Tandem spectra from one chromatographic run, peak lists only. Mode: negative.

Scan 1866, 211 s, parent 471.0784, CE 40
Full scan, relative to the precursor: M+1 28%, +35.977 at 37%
m/z (Th) = 201.0719 202.0788 203.0870 471.0787
Relative = 40.2 100.0 93.7 5.3

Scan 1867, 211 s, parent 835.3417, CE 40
m/z (Th) = 201.0713 202.0788 203.0869
Relative = 39.6 98.0 100.0

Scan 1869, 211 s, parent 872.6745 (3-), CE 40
m/z (Th) = 201.0714 202.0788 202.1029 203.0872 2204.8374 2428.6179
Relative = 42.1 100.0 6.0 97.9 4.0 4.6

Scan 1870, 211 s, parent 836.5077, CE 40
m/z (Th) = 201.0711 202.0788 203.0869
Relative = 37.0 100.0 99.6

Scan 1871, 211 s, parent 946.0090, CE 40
m/z (Th) = 201.0717 202.0788 203.0871
Relative = 36.5 98.0 100.0

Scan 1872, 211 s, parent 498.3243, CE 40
m/z (Th) = 201.0720 202.0788 203.0869
Relative = 33.0 89.5 100.0

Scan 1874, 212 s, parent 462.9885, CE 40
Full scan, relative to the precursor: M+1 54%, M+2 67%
m/z (Th) = 201.0709 202.0788 203.0868
Relative = 38.1 89.1 100.0

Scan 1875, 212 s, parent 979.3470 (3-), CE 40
m/z (Th) = 201.0714 202.0788 202.1027 203.0870 1684.8857 2428.4902
Relative = 32.1 100.0 4.5 94.7 4.3 5.5

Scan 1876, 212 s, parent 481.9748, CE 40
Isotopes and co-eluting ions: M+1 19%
m/z (Th) = 78.9593 158.9258 201.0718 202.0788 203.0870
Relative = 6.3 9.8 32.4 92.2 100.0

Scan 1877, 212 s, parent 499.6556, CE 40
m/z (Th) = 201.0716 202.0788 203.0871
Relative = 33.4 100.0 98.7

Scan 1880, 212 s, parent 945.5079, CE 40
m/z (Th) = 201.0713 202.0788 203.0869
Relative = 34.5 89.1 100.0

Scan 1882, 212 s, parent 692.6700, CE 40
m/z (Th) = 94.9256 201.0719 202.0788 203.0870
Relative = 4.8 39.6 100.0 98.9

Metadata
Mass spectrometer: Thermo Orbitrap Exploris 120
Run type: pooled QC
This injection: material: Colon; chromatography: HILIC; Atlantis Premier BEH Z-HILIC Column (2.1 × 100 mm, 1.7 μm)
Title: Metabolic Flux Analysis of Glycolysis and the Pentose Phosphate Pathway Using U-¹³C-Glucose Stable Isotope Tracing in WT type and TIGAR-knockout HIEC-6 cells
